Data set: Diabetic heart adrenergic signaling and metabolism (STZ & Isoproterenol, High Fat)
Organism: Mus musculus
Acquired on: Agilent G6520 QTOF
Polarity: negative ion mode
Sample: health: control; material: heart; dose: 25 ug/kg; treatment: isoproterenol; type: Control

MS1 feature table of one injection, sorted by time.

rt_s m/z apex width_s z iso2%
591 347.874 1.5e3 18 - -
591 329.911 1.4e3 10 - -
591 165.999 1.1e3 19 - -
591 82.021 1.1e3 10 - -
591 844.497 1.0e3 13 - -
591 251.016 9.5e2 12 - -
591 138.933 8.8e2 24 - -
592 269.954 1.3e3 7 - -
592 222.918 1.3e3 29 - -
592 794.522 1.0e3 53 - -
592 884.488 9.0e2 12 - -
592 412.793 8.4e2 9 - -
593 304.841 2.2e3 23 - -
593 387.863 9.3e2 18 - -
593 186.027 8.2e2 18 - -
594 116.959 3.5e3 47 - -
594 344.832 1.2e3 23 - -
594 208.010 1.0e3 21 - -
594 258.976 8.5e2 19 - -
595 240.869 1.6e3 18 - -
595 890.508 9.2e2 32 - -
595 142.014 8.7e2 12 - -
595 227.051 8.1e2 5 - -
596 180.996 2.0e3 38 - -
596 74.019 1.3e3 24 - -
597 153.018 3.2e3 20 - -
597 238.872 2.2e3 32 - -
597 142.010 9.1e2 22 - -
598 200.877 2.0e3 34 - -
598 298.824 8.3e2 21 - -
598 296.830 8.0e2 23 - -
599 198.880 3.2e3 31 - -
599 133.041 2.3e3 19 - -
599 260.831 1.0e3 15 - -
599 362.799 9.8e2 19 - -
601 161.983 1.8e3 26 - -
601 327.215 9.5e2 30 - -
601 210.974 8.3e2 21 - -
602 258.833 3.0e3 31 - -
602 316.790 1.3e3 21 - -
